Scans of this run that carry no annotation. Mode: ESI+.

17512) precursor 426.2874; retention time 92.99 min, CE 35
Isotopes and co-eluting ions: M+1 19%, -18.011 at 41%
1) 155.074   9.2
2) 159.001   11.0
3) 172.811   8.4
4) 195.092   7.5
5) 250.203   11.2
6) 258.277   9.8
7) 273.293   22.6
8) 281.294   10.2
9) 282.217   9.3
10) 315.069   10.0
11) 335.813   22.5
12) 337.419   10.0
13) 339.385   38.0
14) 359.162   11.1
15) 362.317   19.9
16) 390.374   13.9
17) 391.046   39.3
18) 394.035   29.1
19) 394.823   19.8
20) 406.251   10.8
21) 408.076   100.0
22) 409.376   30.7

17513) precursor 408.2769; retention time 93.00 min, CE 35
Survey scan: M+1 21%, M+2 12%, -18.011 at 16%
1) 158.940   20.0
2) 183.127   16.2
3) 239.990   6.4
4) 247.196   16.4
5) 266.063   15.4
6) 309.327   9.6
7) 319.030   5.5
8) 343.371   13.9
9) 348.367   9.2
10) 352.377   8.2
11) 355.242   23.3
12) 359.114   41.4
13) 359.996   5.5
14) 368.022   11.4
15) 372.955   15.7
16) 375.939   5.8
17) 377.261   15.4
18) 388.338   6.6
19) 390.329   100.0
20) 391.021   8.2
21) 391.656   5.7
22) 393.470   5.5

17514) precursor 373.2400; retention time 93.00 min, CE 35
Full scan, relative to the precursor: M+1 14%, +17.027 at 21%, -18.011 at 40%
1) 123.129   2.8
2) 132.997   2.8
3) 196.865   3.7
4) 211.031   7.8
5) 213.007   3.7
6) 249.194   3.0
7) 265.327   12.8
8) 267.216   3.9
9) 277.345   2.7
10) 279.147   21.9
11) 281.200   11.0
12) 283.164   24.1
13) 283.766   3.5
14) 288.155   7.3
15) 299.156   3.7
16) 315.340   8.4
17) 324.286   6.9
18) 327.175   5.1
19) 337.248   24.1
20) 338.653   3.0
21) 355.334   100.0
22) 356.317   3.9

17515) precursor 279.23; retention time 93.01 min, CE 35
1) 80.908   3.7
2) 94.876   25.6
3) 97.047   2.8
4) 127.121   2.8
5) 134.921   6.0
6) 149.011   56.9
7) 151.142   2.8
8) 154.978   7.2
9) 173.161   4.9
10) 178.979   2.3
11) 187.030   4.2
12) 197.206   4.3
13) 203.108   8.0
14) 204.765   100.0
15) 221.170   71.9
16) 223.145   2.7
17) 233.291   7.4
18) 235.275   4.4
19) 243.287   18.6
20) 250.786   2.9
21) 261.143   44.3
22) 263.115   4.5

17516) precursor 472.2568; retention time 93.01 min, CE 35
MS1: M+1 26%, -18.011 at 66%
1) 189.225   7.8
2) 237.202   9.6
3) 271.110   9.5
4) 279.115   6.3
5) 351.371   7.1
6) 360.245   14.5
7) 362.328   11.0
8) 369.166   7.1
9) 377.290   10.2
10) 379.855   14.8
11) 383.211   6.2
12) 389.991   13.8
13) 395.279   6.3
14) 412.679   8.0
15) 423.497   13.5
16) 426.294   18.9
17) 431.177   9.1
18) 436.481   26.9
19) 441.438   6.5
20) 453.434   22.3
21) 454.239   100.0
22) 455.328   48.6

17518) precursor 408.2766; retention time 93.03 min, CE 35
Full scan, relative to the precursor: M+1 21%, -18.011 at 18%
1) 135.141   11.8
2) 159.143   15.1
3) 167.033   7.5
4) 177.008   6.5
5) 183.147   6.5
6) 212.217   11.6
7) 215.040   14.6
8) 318.734   18.6
9) 323.171   26.5
10) 327.326   7.9
11) 341.200   13.0
12) 342.329   7.0
13) 343.353   9.6
14) 355.261   10.0
15) 358.995   79.0
16) 364.355   20.7
17) 366.436   8.0
18) 367.174   9.2
19) 373.117   31.8
20) 377.098   6.9
21) 390.086   100.0
22) 391.034   23.0

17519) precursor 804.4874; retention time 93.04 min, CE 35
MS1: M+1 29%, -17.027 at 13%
1) 251.180   4.6
2) 265.083   4.7
3) 296.345   9.2
4) 353.149   5.3
5) 375.382   3.5
6) 383.296   2.4
7) 417.162   10.4
8) 489.118   3.6
9) 534.003   2.5
10) 579.413   3.1
11) 593.352   6.3
12) 595.209   2.3
13) 611.171   8.9
14) 683.448   22.6
15) 711.323   2.1
16) 738.862   6.5
17) 743.335   19.9
18) 744.258   7.2
19) 750.177   5.6
20) 761.025   2.6
21) 769.386   3.1
22) 787.310   100.0

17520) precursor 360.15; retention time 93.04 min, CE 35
1) 107.004   4.1
2) 110.941   2.6
3) 150.105   5.1
4) 155.024   4.0
5) 191.216   2.9
6) 207.226   18.1
7) 211.172   11.8
8) 212.031   3.0
9) 232.901   4.9
10) 247.172   6.0
11) 251.270   46.9
12) 266.037   10.5
13) 275.332   5.2
14) 288.767   3.4
15) 311.275   4.4
16) 315.780   9.9
17) 318.901   3.0
18) 324.832   87.6
19) 326.023   5.9
20) 329.015   7.7
21) 341.337   96.1
22) 342.304   100.0

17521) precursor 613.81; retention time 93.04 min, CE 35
1) 192.944   27.5
2) 265.221   33.6
3) 267.069   20.7
4) 281.939   15.0
5) 283.052   100.0
6) 339.197   30.3
7) 356.091   39.0
8) 357.207   53.7
9) 357.899   35.6
10) 383.096   28.0
11) 396.230   19.2
12) 397.292   63.7
13) 431.330   23.0
14) 471.919   33.0
15) 492.870   15.3
16) 509.111   17.2
17) 518.439   46.2
18) 526.797   67.1
19) 530.870   15.4
20) 567.896   93.6
21) 595.447   58.8
22) 596.396   19.5

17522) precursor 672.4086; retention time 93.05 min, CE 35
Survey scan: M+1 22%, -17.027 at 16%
1) 265.184   2.7
2) 315.207   1.5
3) 357.072   3.7
4) 365.043   1.5
5) 399.751   1.7
6) 415.170   1.7
7) 417.060   5.1
8) 445.403   5.8
9) 505.308   2.9
10) 530.166   1.5
11) 545.841   1.8
12) 551.358   20.8
13) 567.256   3.3
14) 597.799   1.9
15) 611.235   1.7
16) 635.963   3.0
17) 638.140   1.3
18) 640.664   3.0
19) 645.000   2.6
20) 653.300   3.6
21) 655.171   100.0
22) 655.798   3.2

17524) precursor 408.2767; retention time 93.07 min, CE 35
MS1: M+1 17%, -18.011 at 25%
1) 116.890   10.4
2) 172.847   55.3
3) 189.157   13.3
4) 203.231   15.3
5) 215.255   11.6
6) 225.227   14.8
7) 237.290   42.9
8) 249.180   26.6
9) 263.307   11.4
10) 265.088   31.5
11) 267.172   32.9
12) 273.114   39.6
13) 273.807   36.9
14) 279.337   11.0
15) 318.996   40.0
16) 354.761   9.8
17) 359.126   100.0
18) 362.333   26.5
19) 372.688   62.8
20) 373.420   31.5
21) 390.378   95.9
22) 391.302   47.6

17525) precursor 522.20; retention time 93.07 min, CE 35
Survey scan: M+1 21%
1) 289.029   14.5
2) 295.687   13.2
3) 325.137   39.7
4) 344.333   7.6
5) 350.107   5.3
6) 366.892   10.1
7) 439.940   100.0
8) 468.168   11.2
9) 485.543   15.1
10) 498.597   20.7
11) 503.979   16.4
12) 504.664   10.6

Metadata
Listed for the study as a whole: food metagenome, blank sample
Instrument: LTQ-FT (Thermo Fisher Scientific)
Sample: organism: food metagenome; food: Honey
Title: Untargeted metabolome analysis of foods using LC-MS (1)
